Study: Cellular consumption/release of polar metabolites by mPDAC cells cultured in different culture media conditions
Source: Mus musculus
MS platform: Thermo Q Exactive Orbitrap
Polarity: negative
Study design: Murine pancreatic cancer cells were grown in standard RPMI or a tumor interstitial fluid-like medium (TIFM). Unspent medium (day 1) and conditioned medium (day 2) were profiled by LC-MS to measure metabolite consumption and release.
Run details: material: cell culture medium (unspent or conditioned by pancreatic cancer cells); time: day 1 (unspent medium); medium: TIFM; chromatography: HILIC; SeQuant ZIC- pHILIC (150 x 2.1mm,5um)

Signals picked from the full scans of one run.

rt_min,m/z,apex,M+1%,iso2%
12.75,125.903,3.5e4,-,-
12.75,78.090,3.1e4,-,-
12.77,212.991,1.8e5,-,-
12.77,383.050,1.8e5,-,-
12.77,191.056,1.8e5,-,-
12.77,159.497,1.2e5,-,-
12.77,134.037,1.1e5,-,-
12.77,77.015,7.4e4,-,-
12.77,159.554,6.2e4,-,-
12.77,753.659,5.7e4,-,-
12.77,384.522,4.7e4,-,-
12.77,903.491,4.2e4,-,-
12.77,119.312,4.1e4,-,-
12.77,138.059,4.1e4,-,-
12.77,136.086,4.0e4,-,-
12.77,115.988,3.9e4,-,-
12.77,144.137,3.9e4,-,-
12.77,506.354,3.7e4,-,-
12.77,81.197,3.7e4,-,-
12.77,121.885,3.6e4,-,-
12.77,138.052,3.4e4,-,-
12.77,155.718,3.4e4,-,-
12.77,74.844,3.3e4,-,-
12.77,75.477,3.1e4,-,-
12.77,94.328,3.1e4,-,-
12.77,74.223,2.8e4,-,-
12.79,217.018,1.7e5,-,-
12.79,250.988,1.2e5,-,-
12.79,637.980,1.1e5,-,-
12.79,310.972,1.0e5,-,-
12.79,234.986,6.6e4,-,-
12.79,159.438,5.5e4,-,-
12.79,130.846,5.1e4,-,-
12.79,192.245,5.0e4,-,-
12.79,341.006,4.9e4,-,-
12.79,188.426,4.9e4,-,-
12.79,162.539,4.9e4,-,-
12.79,245.159,4.7e4,-,-
12.79,97.521,4.4e4,-,-
12.79,173.091,4.3e4,-,-
12.79,168.752,4.2e4,-,-
12.79,176.458,4.0e4,-,-
12.79,395.752,4.0e4,-,-
12.79,149.317,3.9e4,-,-
12.79,167.165,3.8e4,-,-
12.79,146.692,3.8e4,-,-
12.79,232.990,3.8e4,-,-
12.79,137.992,3.8e4,-,-
12.79,86.409,3.7e4,-,-
12.79,360.117,3.7e4,-,-
12.79,108.137,3.7e4,-,-
12.79,436.950,3.6e4,-,-
12.79,150.204,3.5e4,-,-
12.79,165.602,3.4e4,-,-
12.79,72.690,3.4e4,-,-
12.79,80.141,3.3e4,-,-
12.79,133.802,3.2e4,-,-
12.79,115.949,3.2e4,-,-
12.79,138.042,3.2e4,-,-
12.79,104.414,3.1e4,-,-
12.79,103.899,3.0e4,-,-
12.79,138.004,3.0e4,-,-
12.79,784.746,2.9e4,-,-
12.79,72.391,2.7e4,-,-
12.79,88.770,2.5e4,-,-
12.81,116.026,1.7e5,-,-
12.81,147.031,1.6e5,-,-
12.81,423.954,1.3e5,-,-
12.81,662.404,6.9e4,-,-
12.81,423.936,6.9e4,-,-
12.81,865.186,6.7e4,-,-
12.81,92.471,5.1e4,-,-
12.81,216.021,5.1e4,-,-
12.81,172.972,5.1e4,-,-
12.81,586.761,5.0e4,-,-
12.81,287.175,4.6e4,-,-
12.81,115.990,4.6e4,-,-
12.81,85.210,4.3e4,-,-
12.81,167.054,4.3e4,-,-
12.81,167.060,4.3e4,-,-
12.81,167.042,4.2e4,-,-
12.81,115.995,4.2e4,-,-
12.81,115.603,4.0e4,-,-
12.81,166.982,3.9e4,-,-
12.81,216.295,3.9e4,-,-
12.81,119.947,3.9e4,-,-
12.81,194.050,3.8e4,-,-
12.81,98.826,3.8e4,-,-
12.81,227.528,3.8e4,-,-
12.81,115.954,3.8e4,-,-
12.81,81.553,3.6e4,-,-
12.81,74.531,3.6e4,-,-
12.81,89.206,3.5e4,-,-
12.81,96.133,3.3e4,-,-
12.81,74.227,3.3e4,-,-
12.81,98.829,3.3e4,-,-
12.81,71.795,3.2e4,-,-
12.81,94.773,3.1e4,-,-
12.81,98.798,3.1e4,-,-
12.81,91.713,3.0e4,-,-
12.81,83.742,3.0e4,-,-
12.81,143.302,2.9e4,-,-
12.81,90.447,2.8e4,-,-
12.81,74.246,2.8e4,-,-
12.81,87.592,2.8e4,-,-
12.81,77.757,2.7e4,-,-
12.83,231.001,1.2e5,-,-
12.83,199.046,1.0e5,-,-
12.83,296.993,9.1e4,-,-
12.83,334.981,7.6e4,-,-
12.83,523.376,6.4e4,-,-
12.83,350.360,5.8e4,-,-
12.83,109.795,4.3e4,-,-
12.83,97.989,4.3e4,-,-
12.83,312.353,4.3e4,-,-
12.83,232.614,4.3e4,-,-
12.83,256.742,4.2e4,-,-
12.83,90.031,4.1e4,-,-
12.83,74.234,3.8e4,-,-
12.83,99.418,3.6e4,-,-
12.83,158.589,3.6e4,-,-
12.83,128.691,3.5e4,-,-
12.83,113.226,3.4e4,-,-
12.83,117.436,3.2e4,-,-
12.83,608.037,3.2e4,-,-
12.83,82.636,2.9e4,-,-
12.85,191.046,1.9e5,-,-
12.85,191.005,1.5e5,-,-
12.85,159.494,1.1e5,-,-
12.85,667.676,5.2e4,119,-
12.85,197.527,5.0e4,-,-
12.85,115.004,4.8e4,-,-
12.85,138.045,4.5e4,-,-
12.85,184.704,4.5e4,-,-
12.85,111.491,4.4e4,-,-
12.85,341.016,4.3e4,-,-
12.85,411.498,4.0e4,-,-
12.85,85.214,3.7e4,-,-
12.85,85.251,3.2e4,-,-
12.85,115.959,3.0e4,-,-
12.85,85.207,2.8e4,-,-
12.87,190.994,2.1e5,-,-
12.87,213.003,2.0e5,-,-
12.87,191.038,1.9e5,-,-
12.87,159.436,5.4e4,-,-
12.87,469.734,5.3e4,-,-
12.87,340.996,4.2e4,-,-
12.87,156.079,3.7e4,-,-
12.87,98.831,3.6e4,-,-
12.87,79.106,2.8e4,-,-
12.87,124.003,2.6e4,-,-
12.87,74.025,2.3e4,-,-
12.89,250.851,4.9e4,-,-
12.89,74.240,2.0e4,-,-
12.91,191.092,4.2e4,-,-
12.91,98.807,3.5e4,-,-
12.91,191.070,2.8e4,-,-
12.93,98.026,4.3e4,-,-
12.93,175.026,3.6e4,-,-
12.93,92.471,2.3e4,-,-
12.93,272.073,2.2e4,-,-
12.95,94.994,8.9e4,-,-
12.95,423.986,6.6e4,-,-
12.95,221.033,4.4e4,-,-
12.95,131.000,2.7e4,-,-
12.95,138.047,2.6e4,-,-
12.95,753.748,2.6e4,-,-
12.95,130.846,2.0e4,-,-
12.97,138.989,1.1e5,-,-
12.97,216.983,3.2e4,-,-
12.97,130.088,2.7e4,-,-
12.99,137.029,4.1e4,-,-
13.01,143.036,2.8e4,-,-
13.03,76.971,2.3e5,-,-
13.03,136.100,2.2e5,-,-
13.03,285.157,3.4e4,-,-
13.07,154.063,2.2e4,-,-
13.09,115.004,4.3e4,-,-
13.09,210.974,3.0e4,-,-
13.09,340.994,2.6e4,-,-
13.11,136.045,9.0e4,-,-
13.11,295.999,3.9e4,-,-
13.11,277.966,2.8e4,-,-
13.11,383.028,2.7e4,-,-
13.11,171.076,2.3e4,-,-
13.13,305.050,2.1e5,-,-
13.13,85.030,6.8e4,-,-
13.13,310.067,4.4e4,-,-
13.13,104.004,3.2e4,-,-
13.13,227.073,2.4e4,-,-
13.13,423.963,2.4e4,-,-
13.13,135.032,2.3e4,-,-
13.13,107.046,2.1e4,-,-
13.15,288.952,2.6e4,-,-
13.15,132.869,2.1e4,-,-
13.17,662.405,2.2e4,-,-
13.23,262.955,3.2e4,-,-
13.23,158.011,2.7e4,-,-
13.25,115.005,4.4e4,-,-
13.25,172.967,4.3e4,-,-
